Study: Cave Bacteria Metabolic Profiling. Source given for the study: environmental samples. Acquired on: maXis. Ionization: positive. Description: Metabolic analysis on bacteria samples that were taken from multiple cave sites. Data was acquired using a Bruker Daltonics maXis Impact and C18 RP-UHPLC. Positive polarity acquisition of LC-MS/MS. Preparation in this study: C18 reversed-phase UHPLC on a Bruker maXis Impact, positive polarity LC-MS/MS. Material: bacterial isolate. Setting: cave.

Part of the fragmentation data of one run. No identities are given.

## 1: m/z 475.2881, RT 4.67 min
120.0807:39 136.0786:7 170.0437:7 191.1462:10 197.1280:9 214.1181:11 219.1449:8 239.2108:13 254.2593:11 255.0950:8 256.2381:100 257.2416:13 263.2123:12 297.2649:16 298.2523:10 355.2712:14 364.2593:8 381.2837:36 382.2850:10 399.2967:11 470.3684:38 471.3700:12

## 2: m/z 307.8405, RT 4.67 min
97.9896:11 109.1024:9 125.0691:12 152.0696:9 155.1169:10 184.1131:10 186.0809:12 193.0970:11 194.0699:9 199.0867:9 203.0889:11 207.1111:11 214.2158:9 222.1411:8 227.1120:12 239.1061:10 240.1028:13 243.0256:10 243.0549:9 254.2560:12 256.2381:100 257.2394:18

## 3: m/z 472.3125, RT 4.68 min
120.0811:45 136.0766:12 197.1274:11 200.1040:12 204.0950:14 212.1042:11 213.1598:11 214.1205:11 215.1023:13 239.2126:17 254.2557:21 255.0920:14 256.2378:100 257.2412:22 263.2081:13 297.2672:12 355.2698:17 355.3043:15 363.2758:11 381.2825:35 399.2985:15 470.3657:29

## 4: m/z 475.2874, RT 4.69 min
120.0799:36 124.0386:13 136.0752:8 170.0461:8 191.1466:11 197.1269:10 215.1004:8 239.2116:12 249.1206:9 256.2379:100 256.2815:8 257.2407:31 297.2665:17 356.3067:8 363.2707:10 374.7649:10 381.2829:24 399.2941:16 454.7874:8 470.3683:35 471.3701:9 475.2881:11

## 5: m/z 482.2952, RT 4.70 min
95.0848:12 120.0475:12 120.0818:21 126.0569:11 136.0760:31 155.0811:9 173.1276:9 186.0921:10 211.1455:10 239.2101:9 256.2370:100 257.2407:23 263.2110:8 274.1007:9 292.1033:17 298.2468:11 299.2536:11 355.2707:10 381.2863:27 414.7553:10 454.3427:12 470.3749:9

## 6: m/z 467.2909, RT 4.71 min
254.2583:3 256.2387:100 257.2414:16 367.7422:4 381.2846:7 422.7673:3 431.7723:11 432.2729:4 458.2843:4 467.2907:32

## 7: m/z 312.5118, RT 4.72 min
176.0887:4 176.1168:5 178.0616:9 181.0288:7 188.0455:7 197.1274:5 199.0410:5 199.0906:5 206.0550:6 207.1083:5 207.8061:6 212.0959:6 236.8143:5 242.0377:4 253.1599:4 254.2574:4 255.2616:5 256.2383:100 257.2399:18 259.1616:10 260.0595:4 273.1315:6

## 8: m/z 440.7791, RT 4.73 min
95.0857:6 138.0876:7 141.0702:7 168.1395:22 170.0442:11 177.1495:12 182.0967:7 187.0668:8 197.1276:9 235.2184:8 254.2553:18 256.2367:100 257.2425:16 280.1175:7 297.2610:11 298.2498:9 323.1630:8 347.2610:7 355.2627:7 363.2729:13 381.2851:50 382.2911:13

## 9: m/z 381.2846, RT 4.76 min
110.0776:62 120.0781:98 129.0970:64 158.0595:62 159.0958:89 167.0428:65 171.0616:63 177.0140:61 179.1147:86 183.0965:95 200.0777:61 214.1240:62 220.8485:62 227.1061:61 236.1402:62 244.8139:100 255.0739:61 256.2413:97 259.1600:66 267.0992:94 274.1606:71 310.0992:62

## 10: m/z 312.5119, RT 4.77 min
95.0845:6 138.0914:4 168.1426:5 171.0070:5 178.0602:5 181.0280:6 184.1796:6 193.0948:5 199.0407:5 207.0906:5 207.8046:6 212.0942:7 213.1032:6 215.1498:5 226.1117:5 235.8189:6 239.1102:6 244.8265:7 253.1588:5 254.2584:7 256.2375:100 257.2409:28

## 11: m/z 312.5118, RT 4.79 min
138.0243:6 185.0902:9 186.0874:5 195.1292:4 199.0959:6 201.0256:5 207.0799:5 207.8016:6 212.1006:5 213.1136:5 216.0902:6 220.1080:5 226.2269:5 235.8136:7 236.1180:5 239.1122:5 254.2631:6 255.2564:5 256.2376:100 257.2412:22 259.1579:6 278.1217:5

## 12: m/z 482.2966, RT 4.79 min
120.0809:23 124.0393:5 184.0601:3 186.0887:5 191.1468:8 201.0867:5 239.2088:5 254.2576:4 256.2376:100 257.2409:19 297.2654:5 337.2996:3 355.2702:6 355.3002:3 381.2831:19 382.2791:5 399.2953:7 448.7623:14 449.2630:4 470.3704:10 471.3695:4 475.2713:4

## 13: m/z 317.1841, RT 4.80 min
97.9909:6 120.0829:18 121.9873:6 125.0691:6 184.1846:12 189.0430:9 191.1568:7 213.1100:7 217.0074:6 225.0854:6 226.1148:6 236.1585:8 239.2158:10 250.1164:6 254.2600:11 255.2554:6 256.2371:100 257.2404:16 258.2420:6 259.1407:6 271.0886:7 278.0974:6

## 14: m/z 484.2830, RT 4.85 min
120.0808:7 256.2384:100 257.2407:19 381.2845:7 384.7343:4 439.7599:3 448.7639:10 449.2644:5 484.2828:35

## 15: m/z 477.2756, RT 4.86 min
120.0811:7 254.2592:3 256.2385:100 257.2414:22 381.2841:6 441.7555:4 474.2985:7 474.8009:9 477.2756:13

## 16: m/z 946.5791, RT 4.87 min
218.1164:4 219.1127:2 225.1218:3 230.1157:3 256.2376:64 257.2400:11 258.2479:2 360.1961:2 445.3081:2 463.3305:2 473.2331:3 565.2959:3 690.3475:8 691.3430:3 901.5536:2 903.5555:3 927.5656:6 928.5641:3 929.5765:5 943.5726:3 944.5487:5 946.5804:100

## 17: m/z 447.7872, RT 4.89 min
86.0955:10 117.0739:10 141.0631:13 158.0922:8 181.0600:8 185.1601:12 211.1415:12 216.0984:14 228.1032:8 239.2144:9 254.2571:10 256.2385:100 257.2430:18 263.2122:8 273.1257:8 280.2393:12 295.2737:10 297.2619:20 298.2450:8 319.2953:9 381.2855:49 382.2857:20

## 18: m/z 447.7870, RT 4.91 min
86.0984:10 138.0919:14 155.1167:9 191.1454:10 197.1313:13 201.0890:12 211.1442:9 224.1001:19 256.2375:100 257.2369:19 284.2714:26 287.1329:10 297.2650:10 308.2724:9 352.7413:10 363.2737:10 364.2862:9 365.2898:11 381.2861:26 382.2825:13 409.3162:10 445.2777:13

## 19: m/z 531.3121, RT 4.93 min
86.1024:11 202.7831:10 211.1433:10 213.0672:14 249.1706:10 254.1127:11 254.2577:10 256.2359:100 257.2418:36 295.1346:10 298.1751:10 314.1223:16 315.8556:10 321.8568:15 330.1295:11 381.2846:13 438.2107:12 464.2305:10 474.2959:31 474.7908:10 479.2267:10 483.6885:11

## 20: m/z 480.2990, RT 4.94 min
120.0805:21 168.1429:5 169.1346:4 177.1494:5 191.1470:6 200.1023:11 201.0877:6 211.1427:10 221.1281:4 230.1133:5 233.1623:6 241.0818:4 254.2579:9 256.2377:100 257.2408:16 280.2374:4 297.2633:5 298.2488:4 363.2754:5 381.2845:43 382.2872:11 466.3728:6

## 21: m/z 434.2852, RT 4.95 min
110.0967:34 127.1216:11 141.0678:12 169.1517:26 175.1253:13 183.1490:11 187.0737:17 198.0858:10 201.1191:11 216.0993:11 252.0971:12 256.2324:16 257.2485:13 281.2689:24 282.2532:43 299.2837:11 319.0925:12 320.2704:13 321.2947:16 348.2631:14 365.2875:100 366.2920:42

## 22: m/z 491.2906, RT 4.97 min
120.0806:4 256.2384:100 257.2409:17 381.2848:7 391.7406:4 455.7720:8 456.2730:4 482.2840:3 491.2914:34

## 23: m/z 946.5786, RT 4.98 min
239.1381:1 256.2385:48 257.2413:7 364.2569:2 690.3422:3 927.5629:4 928.5685:2 946.5800:100

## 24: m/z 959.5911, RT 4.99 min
211.1427:1 218.1160:1 239.1391:1 256.2379:33 257.2410:6 477.3480:1 487.2525:2 579.3129:1 704.3625:3 705.3581:1 941.5767:2 942.5780:2 959.5914:100

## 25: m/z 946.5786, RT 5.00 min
211.1424:2 239.1395:2 256.2380:61 257.2402:9 258.2417:2 452.2108:2 477.3412:2 565.2926:2 690.3452:4 927.5670:5 928.5621:3 946.5811:100

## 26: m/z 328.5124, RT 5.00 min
110.0708:9 125.0671:10 167.0576:12 185.0714:12 186.0801:8 198.0722:9 214.2166:8 217.8026:12 218.0911:8 236.1019:9 244.0966:8 245.1029:8 251.8120:11 254.2550:8 256.2372:100 257.2358:19 263.1202:8 263.2156:9 272.1258:9 273.0233:8 282.1047:10 285.1106:8

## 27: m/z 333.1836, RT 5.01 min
112.0150:8 120.0801:8 146.0836:8 157.0264:9 181.0294:9 197.9939:10 199.0769:9 206.0198:8 215.1051:9 217.0745:8 228.1027:9 231.1419:11 236.0970:13 237.1102:8 247.0424:10 248.1089:8 249.1013:10 254.2614:19 256.2372:100 257.2412:17 259.1308:9 284.2711:13

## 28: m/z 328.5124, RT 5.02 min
91.0516:20 92.0583:20 120.0822:15 167.0599:24 185.0680:36 186.0726:21 195.0569:22 197.0961:17 198.1029:23 199.0357:23 214.1353:20 231.1254:15 252.8371:15 256.2365:100 257.2415:15 267.0924:17 282.1006:99 283.1057:19 284.1153:23 284.2632:21 310.0951:67 311.0979:30

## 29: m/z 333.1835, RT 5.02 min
84.0856:13 88.0743:15 98.0675:15 106.0401:13 109.0226:13 109.1036:15 110.0603:12 145.1062:12 161.0370:13 174.0484:22 184.1924:13 195.0818:15 227.2269:15 248.0588:16 249.0975:12 255.1433:13 256.2373:100 266.2425:19 271.0856:13 292.1182:20 297.0531:13 331.1190:13

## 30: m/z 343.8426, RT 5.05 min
82.0691:12 83.0625:12 84.0822:13 93.0470:15 102.0526:12 110.0718:100 120.0784:18 138.0664:17 147.1108:11 153.0998:11 166.1240:11 167.9455:11 175.1004:11 185.0734:11 212.1474:13 217.1345:14 221.1377:18 240.1279:11 244.1650:28 281.1461:16 321.0875:11 324.1043:11

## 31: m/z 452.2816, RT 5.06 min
213.0785:29 254.2641:34 256.2357:100 257.2438:31 265.2321:27 280.1420:48 281.2646:27 308.1421:26 336.7411:40 342.2495:29 350.2528:44 351.2522:28 359.7441:39 363.2795:25 365.2915:55 366.2972:26 372.2547:45 372.7603:31 408.2551:58 408.7596:33 416.7669:100 452.2815:54

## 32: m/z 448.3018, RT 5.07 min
169.1517:47 183.1515:20 185.1679:27 195.0744:14 200.1039:44 201.0848:20 213.1562:16 256.2346:76 281.2692:49 282.2552:70 297.2679:14 320.2649:17 321.2984:15 339.3192:23 348.2612:18 365.2902:100 366.2903:24 381.2835:27 382.2836:14 383.3072:16 419.3246:15 436.3656:15

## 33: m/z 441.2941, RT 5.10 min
86.0968:21 124.0372:14 155.1171:16 161.1576:14 169.1530:42 183.1499:25 185.0731:17 195.0538:19 198.0923:14 213.0644:43 213.1643:17 216.0989:15 224.1031:13 256.2378:17 266.1327:14 280.1436:87 281.1485:20 281.2685:21 282.2523:31 339.2807:14 365.2893:100 366.2962:24

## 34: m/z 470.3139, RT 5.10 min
86.0949:6 120.0803:8 182.1573:7 185.1646:12 195.0763:7 197.1270:16 200.1034:13 201.0861:9 205.1633:7 213.1580:6 230.1139:11 241.0800:9 241.2008:7 256.2358:15 282.2887:19 284.2693:100 285.2739:25 326.2806:8 383.3036:10 391.3037:8 409.3157:39 410.3201:13

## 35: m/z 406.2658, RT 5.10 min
101.0764:6 136.0410:5 143.0791:5 155.0648:7 155.1165:5 161.0698:5 165.1391:7 222.0787:6 222.1186:8 232.1039:6 233.1589:6 245.1683:5 246.1195:16 253.1216:8 264.1313:31 265.1266:6 266.1565:8 267.1010:8 289.0703:7 298.2362:6 341.2391:6 406.2658:100

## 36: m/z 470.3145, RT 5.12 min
86.0961:6 155.1180:7 182.1598:7 185.1640:9 191.1644:6 197.1279:12 200.1022:12 201.0882:10 205.1622:8 211.1443:5 213.1603:6 230.1133:5 267.2419:4 282.2899:15 284.2685:100 285.2711:20 308.2697:5 325.2939:5 326.2781:5 391.3037:10 409.3159:36 410.3168:14

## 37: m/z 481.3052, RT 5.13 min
197.1288:5 211.1405:3 242.2471:3 256.2365:5 284.2690:100 285.2726:19 286.2726:6 331.2333:4 350.7622:3 381.7594:3 409.3115:8 410.3211:4 417.2387:4 423.7721:4 433.2434:3 436.7820:5 445.7887:15 446.2886:5 459.7925:3 472.3001:8 479.2447:6 481.3044:27

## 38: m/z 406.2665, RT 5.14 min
110.0708:9 123.0541:8 132.0231:6 139.0529:6 158.0836:6 211.0429:6 246.1202:11 257.0552:7 264.1322:33 265.1351:8 269.0894:6 285.1162:9 285.2825:7 287.8312:6 297.0976:7 305.1100:7 312.1182:6 321.1231:6 323.2246:6 388.2677:7 396.7186:6 406.2668:100

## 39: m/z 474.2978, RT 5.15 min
86.0973:3 197.1268:3 284.2688:100 285.2719:20 308.2687:4 372.2616:4 381.7587:4 391.3026:4 394.2772:6 409.3156:9 410.3205:4 429.7700:4 430.2689:5 438.7801:8 439.2827:4 460.2542:3 465.2893:4 474.2987:24

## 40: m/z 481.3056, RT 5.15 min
86.0970:4 120.0789:6 129.1083:6 205.1628:5 211.1454:6 238.0954:4 267.2424:4 282.2867:5 284.2690:100 285.2714:23 332.1945:5 373.2598:4 381.7584:5 409.3120:12 414.7682:5 435.2229:4 436.7814:4 445.7842:7 446.2870:7 459.7950:4 479.2435:7 481.3053:31

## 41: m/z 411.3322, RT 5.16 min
97.0730:7 109.0994:5 115.0857:77 116.0940:4 121.0995:6 127.0857:6 155.0791:11 156.0798:7 172.1089:25 191.0686:5 196.1140:5 198.2213:100 199.2273:19 202.9216:5 213.1185:5 214.1217:7 254.0887:5 266.1263:5 273.1678:5 341.2316:6 384.6884:4 411.3269:7

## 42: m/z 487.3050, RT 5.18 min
120.0808:22 138.0900:9 155.0841:7 155.1147:7 191.1642:9 197.1277:17 200.1004:9 201.0868:8 205.1604:8 219.1476:9 230.1173:8 241.0818:8 282.2851:16 284.2690:100 285.2701:15 308.2700:9 325.2928:9 391.3042:7 409.3131:42 410.3187:17 454.3701:7 480.3910:10

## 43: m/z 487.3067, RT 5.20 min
119.0836:7 120.0808:36 126.0545:8 195.0724:6 196.1552:5 197.1286:12 200.1035:8 201.0878:10 219.1509:9 241.2074:8 282.2862:17 284.2689:100 285.2701:28 308.2661:6 326.2823:9 330.1788:6 343.3011:9 347.3146:5 391.3033:10 409.3136:36 410.3182:11 480.3900:9

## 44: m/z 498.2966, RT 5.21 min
84.0838:6 120.0781:11 140.1238:6 155.1227:7 170.1526:7 186.0898:8 200.0992:10 235.0476:6 284.2674:100 285.2726:22 325.2230:7 326.2812:11 391.3030:7 398.7440:13 409.3189:9 427.1587:6 440.7741:16 453.7677:8 462.7830:13 469.2019:10 489.2878:7 498.2976:34

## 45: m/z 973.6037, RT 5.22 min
87.0532:15 120.0779:14 136.0595:14 195.1568:14 213.0981:14 229.1437:21 229.1619:13 284.2694:47 293.1298:14 357.2089:14 375.9894:14 482.3898:12 617.0090:14 622.0387:21 634.5765:12 638.0764:12 641.2939:15 672.6199:13 693.3098:14 726.4880:14 762.3997:13 973.6099:100

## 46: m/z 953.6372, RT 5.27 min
119.0846:4 134.0590:4 155.0796:4 160.1026:5 217.1242:5 226.1166:4 283.2097:4 284.2690:34 285.0558:4 285.2697:9 394.1454:5 435.0646:4 500.2695:4 554.4393:4 575.6204:4 619.3021:5 622.0318:5 628.6567:5 698.9845:5 774.1461:7 776.3322:5 953.6359:100

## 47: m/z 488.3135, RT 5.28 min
101.0711:6 120.0800:6 198.1449:7 240.0935:6 284.2686:100 285.2741:28 308.2649:7 346.2087:6 365.7546:9 388.7582:11 391.3109:7 392.2894:7 409.3150:13 420.7768:6 427.3281:6 431.2926:6 443.7835:7 452.7993:17 453.2970:9 453.7840:7 479.3030:6 488.3150:36

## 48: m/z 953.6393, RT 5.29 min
118.0845:5 177.0508:5 211.1510:5 229.1186:5 230.1163:7 284.2662:18 302.2350:5 331.2213:5 446.2513:5 513.1063:5 524.6567:5 545.3217:6 622.0259:5 656.1226:5 659.3087:5 703.7645:5 825.2585:5 893.1893:5 935.6104:6 937.4026:5 943.4397:5 953.6396:100

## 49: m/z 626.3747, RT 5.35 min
126.0559:6 144.0654:7 289.9410:4 294.2409:13 306.2376:3 331.9514:3 334.9543:5 354.2633:5 372.2720:11 393.9715:3 394.9789:3 457.9817:5 477.9866:4 478.9901:4 479.9921:4 534.3276:6 540.0002:5 541.0108:12 559.0143:6 622.0307:7 623.0306:100 624.0321:46

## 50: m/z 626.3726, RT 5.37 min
126.0557:4 144.0648:5 229.1559:3 354.2569:3 477.9919:7 478.9881:8 541.0098:16 542.0065:5 559.0137:4 622.0296:5 623.0314:100 624.0333:37

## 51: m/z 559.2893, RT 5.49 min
87.0522:11 104.0527:13 129.1033:11 130.0655:29 137.1378:9 143.0817:100 144.0811:16 159.0919:11 188.0710:44 189.0759:9 191.0850:28 196.1136:12 200.0706:17 202.0864:15 205.0969:21 206.1015:9 217.0944:16 256.1333:11 264.1750:9 324.1931:40 325.1996:18 341.2204:11

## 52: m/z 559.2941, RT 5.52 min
81.0710:26 100.0737:16 109.1015:15 130.0651:20 143.0828:41 143.9640:16 144.0825:19 159.0892:19 188.0718:52 189.0682:23 191.0835:28 208.1136:21 219.0785:16 242.1246:20 265.1911:25 298.7308:16 306.2013:16 311.1026:15 324.1980:100 325.1937:32 341.2240:25 361.0474:15

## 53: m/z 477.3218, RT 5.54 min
105.0742:15 115.0862:15 117.9700:14 120.0826:19 126.0533:18 127.1201:17 136.0757:16 144.0832:13 158.0942:19 170.0545:21 173.1003:16 211.1453:17 212.1503:13 213.1668:15 241.1316:14 310.3194:33 312.2991:100 313.3069:32 371.3422:16 409.3616:30 419.3298:22 437.3526:37

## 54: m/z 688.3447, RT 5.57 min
116.0699:21 183.1485:73 184.1540:13 211.1439:53 212.1488:8 229.1550:12 250.0599:14 268.0720:37 269.0731:10 270.0768:4 279.0870:5 317.1354:6 326.2062:29 335.1505:100 336.1489:20 337.1525:8 363.1439:54 364.1471:13 365.1438:7 460.1929:20 461.1939:7 573.2745:9

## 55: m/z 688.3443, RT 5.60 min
116.0698:14 117.0726:8 183.1491:100 184.1516:8 211.1428:62 212.1481:10 229.1506:9 250.0609:14 268.0726:38 269.0771:10 270.0704:8 279.0768:8 326.2053:39 327.2046:8 335.1481:99 336.1545:31 337.1558:13 363.1400:63 364.1501:16 460.0936:8 460.1996:16 602.0242:11

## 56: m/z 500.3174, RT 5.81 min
85.0636:17 86.0565:16 110.0681:17 142.9973:13 153.1106:14 154.9955:14 158.0893:13 175.1121:23 185.0771:13 192.0756:14 195.0013:17 229.1517:15 279.1433:16 291.0239:13 295.1924:14 342.1497:16 394.2678:14 398.2246:16 464.2072:15 471.2056:15 486.2664:14 500.3223:100

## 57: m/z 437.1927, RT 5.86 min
122.0639:4 127.0418:3 184.9690:3 197.1099:3 199.0890:3 226.0510:3 229.1536:4 240.1799:3 257.1371:3 268.2589:6 281.0663:4 292.7420:3 293.7973:3 303.1172:12 314.1832:3 319.9774:3 321.2088:4 351.0594:3 419.1226:4 424.7203:4 428.2424:3 437.1908:100

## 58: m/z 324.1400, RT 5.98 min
84.0819:13 86.0066:11 111.0137:12 145.0009:13 153.9751:11 155.0301:11 167.0588:45 168.0643:20 185.0696:100 186.0722:22 195.0513:30 202.0419:13 207.0452:12 212.0822:14 213.0630:27 220.1957:14 223.8476:11 250.1104:11 271.1938:11 272.2420:13 280.1453:47 281.1489:22

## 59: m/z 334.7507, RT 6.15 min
68.0147:3 85.0764:4 86.0603:18 87.0421:4 106.0790:4 112.0784:5 121.0361:3 135.0890:3 153.1021:37 154.0858:100 155.0908:11 171.1137:7 172.0966:39 173.0993:10 174.1140:3 179.7829:3 238.1529:6 239.1366:14 256.1739:5 257.1473:9 257.1770:6 324.1852:7

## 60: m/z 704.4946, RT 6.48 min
93.9485:15 128.0520:13 129.0974:13 132.0003:13 170.0464:12 192.9389:13 211.1008:12 233.1166:14 261.9834:12 280.1240:12 333.0908:13 357.1511:19 363.1657:12 395.1447:12 397.1545:13 453.1814:13 477.6829:12 536.3292:16 591.0407:12 622.0394:18 650.1945:13 704.4946:100

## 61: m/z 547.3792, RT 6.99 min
86.0621:7 86.0953:8 133.1012:6 151.0761:7 184.1078:7 188.8880:6 207.1056:6 309.0045:6 314.1270:7 332.2281:8 336.2437:6 345.0078:6 354.9811:6 366.9715:6 383.1658:8 403.1948:6 437.0367:7 453.7111:6 455.1854:6 545.2391:6 545.3227:8 547.3817:100

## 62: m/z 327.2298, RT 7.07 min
91.0485:12 91.0693:10 109.1057:13 109.9670:13 111.0452:12 117.0716:11 119.0918:11 147.0789:12 149.0210:8 157.0141:10 186.0710:11 220.0573:9 233.0681:10 233.9033:9 245.0128:9 271.2200:10 278.1248:8 285.2708:15 286.8139:18 323.2749:9 325.2113:22 327.2276:100

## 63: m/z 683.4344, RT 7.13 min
178.1158:4 198.0528:6 242.8769:5 261.0417:5 270.9681:4 301.1422:6 302.1489:6 320.2585:5 324.2621:5 373.2467:5 378.0045:5 381.1801:5 385.1840:4 388.7736:4 404.2971:6 406.2258:5 469.8780:4 471.2276:4 603.3011:6 643.9955:5 649.0751:5 683.4341:100
